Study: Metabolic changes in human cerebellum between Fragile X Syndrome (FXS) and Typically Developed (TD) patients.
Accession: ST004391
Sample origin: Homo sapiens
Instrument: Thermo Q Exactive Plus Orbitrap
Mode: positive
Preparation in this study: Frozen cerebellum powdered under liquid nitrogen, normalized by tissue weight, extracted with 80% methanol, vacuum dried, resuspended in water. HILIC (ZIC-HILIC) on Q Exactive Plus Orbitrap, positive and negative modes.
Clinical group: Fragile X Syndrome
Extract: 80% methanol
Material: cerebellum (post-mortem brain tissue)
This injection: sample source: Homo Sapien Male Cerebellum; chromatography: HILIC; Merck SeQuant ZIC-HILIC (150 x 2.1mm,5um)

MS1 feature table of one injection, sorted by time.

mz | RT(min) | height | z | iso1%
200.165 | 8.84 | 4.9e4 | - | -
177.100 | 8.84 | 4.4e4 | - | -
172.112 | 8.84 | 4.2e4 | - | -
180.067 | 8.84 | 4.1e4 | - | -
156.994 | 8.84 | 3.9e4 | - | -
490.176 | 8.84 | 3.9e4 | - | -
170.093 | 8.84 | 3.4e4 | - | -
214.059 | 8.86 | 2.4e5 | - | -
381.103 | 8.86 | 2.3e5 | - | -
185.071 | 8.86 | 1.7e5 | - | -
125.000 | 8.86 | 1.5e5 | - | -
379.028 | 8.86 | 1.1e5 | - | -
221.113 | 8.86 | 1.0e5 | - | -
401.010 | 8.86 | 7.7e4 | - | -
133.097 | 8.86 | 7.5e4 | - | -
91.030 | 8.86 | 6.8e4 | - | -
114.055 | 8.86 | 5.9e4 | - | -
427.106 | 8.86 | 5.3e4 | - | -
274.274 | 8.86 | 4.6e4 | - | -
345.078 | 8.86 | 3.7e4 | - | -
403.132 | 8.86 | 3.3e4 | - | -
153.091 | 8.86 | 2.5e4 | - | -
218.150 | 8.89 | 1.4e5 | - | -
235.993 | 8.89 | 9.4e4 | - | -
305.980 | 8.89 | 8.1e4 | - | -
283.998 | 8.89 | 7.0e4 | - | -
403.085 | 8.89 | 6.3e4 | - | -
111.044 | 8.89 | 3.9e4 | - | -
381.023 | 8.89 | 3.7e4 | - | -
709.490 | 8.89 | 3.1e4 | - | -
244.191 | 8.89 | 2.9e4 | - | -
147.065 | 8.89 | 2.7e4 | - | -
337.017 | 8.91 | 2.3e5 | - | -
339.013 | 8.91 | 9.8e4 | - | -
358.999 | 8.91 | 8.8e4 | - | -
276.166 | 8.91 | 6.9e4 | - | -
229.012 | 8.91 | 6.3e4 | - | -
185.012 | 8.91 | 4.0e4 | - | -
210.197 | 8.91 | 3.7e4 | - | -
395.067 | 8.91 | 3.7e4 | - | -
184.155 | 8.91 | 3.7e4 | - | -
200.201 | 8.91 | 3.5e4 | - | -
297.242 | 8.91 | 3.2e4 | - | -
167.107 | 8.91 | 3.2e4 | - | -
162.076 | 8.94 | 2.1e5 | - | -
365.012 | 8.94 | 1.8e5 | - | -
424.195 | 8.94 | 1.5e5 | 1 | 20
116.034 | 8.94 | 1.1e5 | - | -
373.030 | 8.94 | 9.7e4 | - | -
386.994 | 8.94 | 6.6e4 | - | -
285.119 | 8.94 | 6.4e4 | - | -
367.007 | 8.94 | 6.3e4 | - | -
156.070 | 8.94 | 5.3e4 | - | -
125.972 | 8.94 | 3.9e4 | - | -
242.175 | 8.94 | 3.3e4 | - | -
229.031 | 8.94 | 3.2e4 | - | -
360.995 | 8.94 | 3.1e4 | - | -
224.103 | 8.96 | 1.4e5 | - | -
242.126 | 8.96 | 1.3e5 | - | -
74.024 | 8.96 | 6.4e4 | - | -
181.014 | 8.96 | 6.1e4 | - | -
375.026 | 8.96 | 5.7e4 | - | -
144.066 | 8.96 | 5.5e4 | - | -
230.009 | 8.96 | 4.3e4 | - | -
395.012 | 8.96 | 4.3e4 | - | -
128.071 | 8.96 | 3.4e4 | - | -
190.050 | 8.96 | 2.8e4 | - | -
230.023 | 8.98 | 1.4e5 | - | -
231.989 | 8.98 | 1.1e5 | - | -
227.010 | 8.98 | 1.0e5 | - | -
274.013 | 8.98 | 9.7e4 | - | -
324.997 | 8.98 | 9.0e4 | - | -
560.079 | 8.98 | 8.7e4 | - | -
204.087 | 8.98 | 6.7e4 | - | -
182.022 | 8.98 | 6.5e4 | - | -
140.996 | 8.98 | 4.9e4 | - | -
190.994 | 8.98 | 3.2e4 | - | -
323.002 | 9.01 | 2.1e5 | - | -
188.997 | 9.01 | 1.8e5 | - | -
344.984 | 9.01 | 1.1e5 | - | -
157.074 | 9.01 | 9.0e4 | - | -
430.087 | 9.01 | 7.8e4 | - | -
274.068 | 9.01 | 6.3e4 | - | -
93.045 | 9.01 | 5.5e4 | - | -
346.979 | 9.01 | 4.8e4 | - | -
234.984 | 9.01 | 4.3e4 | - | -
305.182 | 9.01 | 4.2e4 | - | -
336.140 | 9.01 | 3.5e4 | - | -
253.023 | 9.01 | 3.0e4 | - | -
452.068 | 9.01 | 3.0e4 | - | -
183.010 | 9.01 | 2.9e4 | - | -
185.983 | 9.01 | 2.7e4 | - | -
178.009 | 9.03 | 1.8e5 | - | -
279.085 | 9.03 | 7.5e4 | - | -
219.098 | 9.03 | 7.2e4 | - | -
254.968 | 9.03 | 5.8e4 | - | -
268.947 | 9.03 | 3.0e4 | - | -
153.102 | 9.03 | 2.4e4 | - | -
138.091 | 9.03 | 2.2e4 | - | -
252.973 | 9.06 | 1.7e5 | - | -
